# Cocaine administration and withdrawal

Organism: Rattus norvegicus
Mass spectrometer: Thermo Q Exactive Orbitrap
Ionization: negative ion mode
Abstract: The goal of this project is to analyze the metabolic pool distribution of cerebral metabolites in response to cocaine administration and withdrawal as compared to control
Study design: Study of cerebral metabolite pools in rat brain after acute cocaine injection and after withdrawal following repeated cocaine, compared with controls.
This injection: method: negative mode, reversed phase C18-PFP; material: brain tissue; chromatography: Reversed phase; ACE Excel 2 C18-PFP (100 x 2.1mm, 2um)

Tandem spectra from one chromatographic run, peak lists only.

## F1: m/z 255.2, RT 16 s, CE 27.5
[154.3, 4] [196.8, 7] [211.0, 11] [235.9, 11] [236.9, 100] [238.0, 6] [241.0, 3] [255.3, 16]

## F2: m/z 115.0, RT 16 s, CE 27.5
[70.9, 1] [97.0, 2] [114.9, 100]

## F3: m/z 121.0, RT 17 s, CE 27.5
[77.1, 1] [92.9, 1] [121.0, 100]

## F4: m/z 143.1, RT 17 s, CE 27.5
[70.9, 1] [97.0, 1] [99.0, 3] [99.9, 1] [114.2, 1] [115.1, 2] [125.1, 5] [143.0, 100]

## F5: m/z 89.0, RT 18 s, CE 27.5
[88.0, 10] [89.0, 100]

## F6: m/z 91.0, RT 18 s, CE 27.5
[59.0, 5] [71.0, 6] [88.8, 4] [91.0, 100]

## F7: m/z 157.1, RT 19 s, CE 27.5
[94.9, 1] [111.0, 3] [112.9, 8] [115.8, 1] [117.1, 1] [120.0, 1] [128.1, 1] [128.9, 1] [129.8, 1] [138.4, 1] [139.2, 7] [140.1, 1] [157.0, 100]

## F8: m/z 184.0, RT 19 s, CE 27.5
[57.0, 10] [68.9, 3] [81.0, 3] [89.0, 47] [96.1, 2] [101.2, 6] [109.1, 19] [112.8, 5] [116.9, 3] [121.4, 8] [122.2, 2] [125.1, 3] [125.9, 4] [133.0, 9] [135.1, 3] [137.2, 7] [138.9, 100] [140.0, 11] [141.0, 5] [141.9, 14] [142.6, 6] [144.1, 4] [146.8, 4] [152.9, 3] [155.0, 6] [156.2, 2] [165.0, 78] [166.0, 25] [167.1, 7]

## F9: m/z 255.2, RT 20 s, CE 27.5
[137.0, 4] [193.2, 2] [198.2, 5] [200.8, 3] [210.9, 9] [236.1, 26] [236.9, 100] [238.0, 26] [243.0, 10] [245.6, 8] [255.2, 35]

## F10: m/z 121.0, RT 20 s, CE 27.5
[76.9, 3] [102.9, 1] [120.9, 100]

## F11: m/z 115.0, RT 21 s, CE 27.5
[71.0, 1] [97.0, 1] [114.9, 100]

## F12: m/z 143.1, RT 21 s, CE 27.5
[81.1, 3] [98.9, 4] [101.1, 1] [113.1, 1] [115.1, 1] [123.2, 1] [125.1, 4] [143.2, 100]
